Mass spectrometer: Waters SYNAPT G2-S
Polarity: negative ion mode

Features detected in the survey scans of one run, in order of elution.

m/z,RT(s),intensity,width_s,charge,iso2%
284.022,156,3.9e2,14,-,-
479.057,156,3.8e2,8,-,-
409.090,156,3.6e2,7,-,-
946.116,156,3.4e2,10,-,-
103.056,157,3.1e3,8,1,-
222.030,157,3.0e3,11,-,-
742.154,157,1.8e3,6,1,-
224.028,157,1.0e3,10,-,-
861.228,157,1.0e3,5,1,-
359.985,157,7.7e2,20,-,-
263.996,157,7.6e2,24,-,-
787.220,157,6.1e2,5,-,-
878.130,157,5.9e2,5,-,-
912.307,157,5.6e2,5,1,-
284.031,157,5.1e2,8,-,-
565.981,157,4.9e2,9,-,-
633.038,157,4.6e2,8,-,-
477.078,157,4.3e2,11,-,-
753.040,157,3.8e2,9,-,-
684.119,157,3.6e2,5,-,-
497.061,157,3.4e2,10,-,-
759.056,158,7.7e2,13,-,-
685.053,158,4.8e2,18,-,-
821.025,158,4.0e2,9,-,-
313.980,158,3.7e2,7,-,-
241.083,159,3.5e2,6,-,-
394.111,164,2.2e3,12,1,-
588.104,164,1.2e3,6,-,-
462.037,164,6.8e2,13,-,-
533.114,164,4.5e2,5,-,-
348.105,164,4.2e2,12,-,-
566.122,165,2.3e3,8,-,-
394.049,165,1.5e3,12,-,-
320.045,165,9.0e2,11,-,-
304.080,165,6.5e2,12,-,-
384.081,165,4.1e2,20,-,-
456.020,165,3.8e2,11,-,-
598.011,165,3.7e2,14,-,-
270.076,165,3.6e2,7,-,-
236.093,167,1.0e3,12,1,-
326.124,167,7.9e2,12,-,-
240.911,167,6.4e2,36,-,-
278.103,167,4.9e2,8,-,-
388.032,167,3.9e2,11,-,-
265.083,168,1.7e3,6,1,-
258.075,168,1.6e3,14,1,-
326.062,168,1.1e3,13,-,-
202.018,168,1.0e3,6,-,-
355.052,168,7.9e2,6,-,-
318.095,168,4.4e2,14,-,-
338.062,168,3.8e2,16,-,-
530.022,169,5.5e2,12,-,-
287.066,169,5.4e2,4,-,-
190.928,169,3.9e2,24,-,-
571.132,170,5.5e2,4,-,-
186.930,171,6.7e2,25,-,-
382.086,172,3.6e2,6,-,-
306.919,173,4.5e2,17,-,-
135.031,174,1.2e3,4,-,-
317.050,174,9.6e2,6,-,-
271.076,174,4.2e2,11,-,-
164.928,174,3.6e2,16,-,-
566.122,175,3.2e3,7,1,12
588.104,175,1.7e3,7,1,-
610.086,175,1.2e3,7,-,-
289.885,175,7.4e2,160,-,-
184.877,176,5.1e2,14,-,-
656.882,176,3.7e2,14,-,-
364.101,178,5.1e2,9,-,-
430.839,178,4.5e2,24,-,-
602.831,179,3.9e2,11,-,-
254.918,180,6.9e2,22,-,-
595.140,180,5.1e2,4,-,-
243.880,181,1.2e3,91,-,-
459.190,181,3.7e2,7,-,-
796.088,182,1.3e3,6,1,-
357.088,182,3.4e2,6,-,-
728.100,183,2.6e3,7,1,14
411.109,183,2.4e3,4,-,-
433.090,183,6.9e2,4,-,-
864.072,183,6.2e2,6,-,-
389.060,183,5.8e2,6,-,-
341.565,183,4.7e2,6,-,-
744.070,183,4.4e2,4,-,-
722.083,183,4.4e2,6,-,-
700.106,183,4.4e2,9,-,-
858.057,183,3.9e2,5,-,-
326.903,183,3.7e2,27,-,-
574.004,183,3.7e2,7,-,-
459.196,184,3.0e3,4,-,-
240.085,184,2.9e3,4,-,-
146.083,184,2.1e3,5,-,-
302.055,184,1.7e3,5,-,-
354.077,184,1.6e3,5,-,-
376.059,184,1.5e3,5,-,-
370.042,184,1.2e3,5,-,-
422.065,184,1.2e3,5,-,-
444.047,184,1.2e3,5,1,-
824.207,184,1.1e3,5,1,-
490.053,184,1.0e3,4,-,-
276.061,184,9.0e2,4,-,-
272.022,184,8.3e2,6,-,-
438.030,184,6.7e2,6,-,-
481.176,184,6.4e2,3,-,-
512.033,184,6.0e2,4,-,-
506.017,184,5.2e2,11,-,-
558.039,184,4.0e2,12,-,-
407.997,184,3.8e2,5,-,-
278.059,184,3.8e2,5,-,-
366.584,185,5.3e2,5,-,-
626.028,185,4.1e2,7,-,-
331.575,186,5.4e2,9,-,-
534.840,187,4.6e2,24,-,-
157.012,189,5.8e2,8,-,-
272.882,189,5.5e2,8,-,-
164.928,189,4.5e2,16,-,-
244.887,191,4.9e2,41,-,-
226.877,191,4.4e2,57,-,-
243.045,193,7.4e2,9,-,-
466.889,193,4.6e2,12,-,-
654.843,193,3.6e2,26,-,-
650.865,193,3.5e2,31,-,-
185.043,194,3.9e2,8,-,-
303.845,194,3.6e2,7,-,-
172.992,195,1.4e3,10,-,-
388.062,195,8.9e2,4,-,-
366.079,195,7.7e2,7,-,-
117.056,195,6.3e2,16,-,-
239.903,195,4.7e2,24,-,-
150.916,196,7.9e2,43,-,-
466.853,196,4.7e2,15,-,-
398.867,197,7.7e2,22,-,-
204.052,197,7.5e2,4,-,-
639.175,198,2.8e3,5,-,-
248.079,198,1.4e3,5,-,-
256.910,198,3.4e2,22,-,-
323.088,200,2.9e3,5,-,-
295.139,200,1.2e3,5,-,-
363.128,200,5.9e2,7,-,-
232.925,201,5.4e2,15,-,-
194.905,202,1.2e3,91,-,-
339.867,202,9.8e2,57,-,-
656.882,202,4.4e2,17,-,-
303.007,203,8.4e2,4,-,-
370.995,203,5.3e2,5,-,-
167.033,204,2.2e3,5,-,-
235.020,204,1.4e3,6,-,-
562.129,204,7.2e2,3,-,-
145.051,204,6.2e2,5,-,-
195.053,204,4.6e2,5,-,-
229.003,204,4.0e2,7,-,-
506.970,204,3.9e2,5,-,-
644.143,204,3.8e2,4,-,-
89.025,204,3.6e2,7,-,-
184.877,206,4.5e2,12,-,-
135.045,207,5.7e2,5,-,-
240.872,207,3.5e2,8,-,-
249.038,208,1.3e3,5,-,-
203.033,208,1.0e3,5,-,-
271.020,208,9.9e2,3,-,-
163.040,208,7.5e2,6,-,-
339.007,208,6.2e2,3,-,-
542.968,208,3.8e2,7,-,-
156.067,212,6.5e2,8,-,-
433.123,213,3.6e2,11,-,-
366.929,213,3.5e2,43,-,-
158.082,214,1.5e3,8,1,-
242.049,214,5.8e2,4,-,-
493.112,214,5.7e2,5,-,-
306.098,214,4.0e2,9,-,-
582.884,214,3.5e2,6,-,-
447.106,215,1.4e3,4,-,-
583.079,215,3.7e2,3,-,-
610.283,216,3.8e2,7,-,-
222.077,216,3.7e2,5,-,-
190.055,217,9.6e2,5,-,-
290.186,217,6.5e2,4,-,-
564.998,218,3.7e2,5,-,-
407.043,219,2.5e3,6,-,-
287.035,219,2.3e3,6,1,-
339.057,219,2.3e3,7,1,-
475.031,219,2.0e3,7,1,-
116.051,219,2.0e3,6,-,-
361.039,219,1.9e3,9,1,-
261.041,219,1.9e3,6,-,-
159.093,219,1.6e3,6,-,-
429.026,219,1.5e3,6,1,-
543.018,219,1.4e3,7,-,-
333.040,219,1.4e3,9,-,-
401.027,219,1.3e3,6,-,-
611.006,219,1.3e3,6,-,-
497.140,219,1.3e3,3,-,-
565.127,219,1.2e3,3,-,-
142.066,219,1.1e3,6,-,-
451.135,219,1.1e3,7,1,-
633.117,219,9.9e2,3,-,-
537.002,219,9.5e2,6,1,-
469.014,219,9.0e2,5,-,-
678.993,219,7.2e2,8,-,-
701.101,219,6.3e2,4,-,-
263.038,219,6.0e2,7,-,-
604.989,219,5.6e2,4,-,-
497.013,219,4.8e2,7,-,-
672.975,219,4.7e2,8,-,-
74.025,219,4.6e2,11,-,-
423.009,219,3.8e2,4,-,-
746.980,219,3.8e2,9,-,-
315.096,220,6.4e2,10,-,-
490.995,220,4.6e2,7,-,-
317.064,220,3.5e2,14,-,-
308.098,222,3.9e2,10,-,-
187.109,223,3.3e3,18,1,-
255.096,223,9.2e2,19,-,-
391.070,223,5.0e2,5,-,-
237.980,226,7.8e2,5,-,-
126.002,226,5.8e2,8,-,-
169.992,226,5.3e2,9,-,-
226.877,226,4.3e2,13,-,-
130.087,226,3.9e2,15,-,-
212.002,227,1.6e3,8,1,-
309.094,227,1.2e3,4,-,-
304.061,227,1.0e3,4,-,-
604.170,227,5.7e2,3,-,-
201.125,227,5.3e2,6,-,-
244.887,227,4.8e2,18,-,-
326.043,228,5.9e2,6,-,-
166.911,229,7.1e2,59,-,-
512.852,229,3.5e2,53,-,-
458.223,229,3.4e2,5,-,-
281.111,231,9.1e2,11,-,-
259.130,231,5.9e2,14,-,-
144.046,231,5.3e2,5,-,-
309.112,233,5.1e2,9,-,-
515.058,234,2.0e3,6,-,-
505.198,234,1.0e3,5,-,-
475.190,234,6.0e2,5,-,-
385.220,234,4.1e2,7,-,-
407.201,235,1.1e3,6,-,-
617.133,235,8.8e2,5,1,-
437.213,235,8.6e2,6,-,-
252.088,235,6.0e2,6,-,-
573.187,235,5.5e2,7,-,-
362.045,235,5.2e2,12,-,-
220.065,236,8.5e2,6,-,-
392.885,236,3.7e2,24,-,-
321.857,237,4.4e2,8,-,-
582.887,237,3.7e2,13,-,-
148.899,238,4.6e2,15,-,-
228.892,238,3.9e2,7,-,-
437.085,239,8.3e2,5,-,-
498.020,239,4.2e2,6,-,-
339.152,239,3.9e2,7,-,-
226.070,240,2.9e3,13,1,-
74.025,240,1.2e3,5,-,-
690.188,240,8.9e2,3,-,-
123.033,240,8.2e2,4,-,-
288.040,240,7.4e2,13,-,-
385.099,240,5.9e2,4,-,-
455.097,240,5.5e2,8,-,-
430.030,240,4.9e2,12,-,-
232.922,240,4.2e2,13,-,-
242.034,240,3.9e2,12,-,-
633.994,240,3.6e2,8,-,-
340.003,241,2.5e3,6,-,-
407.989,241,1.6e3,10,1,-
265.998,241,1.6e3,4,-,-
333.985,241,1.2e3,6,-,-
401.972,241,1.0e3,4,-,-
475.977,241,1.0e3,5,-,-
431.044,241,8.5e2,3,-,-
543.963,241,7.2e2,7,-,-
206.043,241,5.7e2,9,-,-
363.116,241,5.3e2,8,-,-
469.959,241,5.2e2,7,-,-
356.027,241,4.7e2,11,-,-
329.974,241,4.4e2,3,-,-
605.932,241,4.4e2,12,-,-
261.986,241,4.0e2,4,-,-
330.880,242,7.8e2,46,-,-
295.127,244,1.2e3,17,-,-
221.093,245,2.1e3,7,1,-
289.080,245,8.5e2,7,-,-
392.884,246,4.3e2,5,-,-
393.188,248,5.2e2,11,-,-
356.080,249,1.8e3,9,2,-
430.071,249,4.3e2,7,-,-
368.168,250,9.7e2,5,-,-
408.089,250,6.5e2,6,-,-
389.192,250,5.8e2,9,-,-
222.081,250,4.4e2,6,-,-
713.167,250,4.3e2,6,-,-
102.957,251,6.8e2,101,-,-
433.115,251,4.6e2,6,-,-
735.148,251,3.5e2,7,-,-
227.140,252,2.0e3,18,1,-
188.093,252,1.8e3,13,1,-
178.051,252,5.0e2,17,-,-
428.898,252,4.3e2,20,-,-
444.969,253,6.0e2,6,-,-
293.077,255,3.0e3,7,1,-
134.047,255,2.3e3,6,-,-
296.082,255,1.9e3,5,-,-
219.027,255,1.8e3,5,-,-
151.040,255,1.2e3,5,-,-
241.010,255,1.1e3,7,-,-
376.983,255,1.0e3,5,-,-
308.997,255,7.9e2,9,-,-
173.022,255,7.8e2,5,-,-
342.087,255,7.6e2,5,-,-
512.957,255,6.4e2,5,-,-
280.996,255,5.3e2,8,-,-
580.944,255,4.3e2,5,-,-
370.966,255,3.9e2,7,-,-
348.985,255,3.8e2,5,-,-
506.939,255,3.8e2,10,-,-
234.993,255,3.7e2,4,-,-
438.955,256,3.6e2,14,-,-
211.059,257,4.2e2,4,-,-
224.938,258,1.1e3,66,-,-
279.230,258,4.9e2,11,-,-
466.853,258,4.3e2,28,-,-
466.888,259,4.0e2,53,-,-
244.889,260,3.5e2,12,-,-
300.987,262,8.4e2,9,-,-
212.020,262,4.0e2,10,-,-
322.905,262,3.9e2,17,-,-
213.013,262,3.5e2,11,-,-
368.975,263,6.5e2,12,-,-
650.864,263,4.8e2,11,-,-
249.963,263,3.8e2,9,-,-
213.964,264,3.2e3,8,1,9
317.022,264,6.0e2,7,-,-
293.077,266,3.1e3,5,1,-
181.048,266,2.8e3,9,-,-
249.035,266,1.2e3,9,-,-
168.990,266,1.2e3,26,-,-
159.066,266,1.1e3,10,-,-
233.000,266,7.4e2,10,-,-
436.961,266,5.0e2,9,-,-
275.008,266,4.8e2,5,-,-
284.932,266,4.0e2,11,-,-
145.051,266,3.9e2,6,-,-
97.066,266,3.7e2,10,-,-
243.018,266,3.4e2,11,-,-
213.038,267,7.0e2,10,-,-
349.013,267,3.4e2,7,-,-
656.882,270,5.6e2,30,-,-
164.928,270,4.4e2,54,-,-
440.888,270,4.2e2,98,-,-
722.829,270,3.9e2,12,-,-
178.051,271,7.2e2,11,-,-
434.917,271,4.7e2,14,-,-
446.905,273,1.2e3,143,-,-
208.961,273,3.4e2,27,-,-
401.156,274,6.0e2,6,-,-
131.062,274,4.9e2,10,-,-
656.886,274,4.8e2,16,-,-
322.909,274,4.2e2,8,-,-
226.877,274,3.9e2,44,-,-
190.928,274,3.4e2,54,-,-
281.246,275,3.6e2,9,-,-
284.932,277,4.8e2,10,-,-
121.030,279,8.4e2,9,-,-
330.914,279,3.9e2,106,-,-
314.907,279,3.8e2,11,-,-
394.161,280,1.9e3,6,1,-
310.931,281,1.9e3,164,-,-
524.885,281,5.7e2,88,-,-
484.130,281,5.4e2,10,-,-
239.903,281,5.2e2,32,-,-
157.012,281,5.0e2,120,-,-
356.100,281,3.6e2,8,-,-
386.130,281,3.4e2,6,-,-
466.856,282,4.2e2,9,-,-
512.849,282,3.6e2,20,-,-
427.172,283,9.1e2,5,-,-
131.071,283,4.2e2,4,-,-
495.155,283,4.1e2,4,-,-
395.207,284,3.9e2,6,-,-
447.066,285,2.5e3,6,-,-
229.155,285,5.5e2,9,-,-
592.873,285,4.7e2,64,-,-
602.827,285,4.1e2,24,-,-
255.089,286,2.9e3,5,-,-
375.130,286,2.4e3,5,1,-
192.067,286,1.3e3,14,-,-
260.054,286,9.0e2,7,-,-
158.082,286,7.9e2,10,-,-
843.489,286,5.1e2,8,1,-
518.869,289,1.1e3,73,-,-
582.879,289,7.6e2,29,-,-
654.842,289,6.0e2,35,-,-
379.212,289,4.8e2,5,-,-
660.860,289,3.5e2,37,-,-
165.057,289,3.4e2,11,-,-
588.896,290,1.3e3,131,-,-
360.913,290,8.9e2,83,-,-
495.208,291,6.7e2,4,-,-
285.170,291,5.1e2,5,-,-
374.906,291,4.0e2,11,-,-
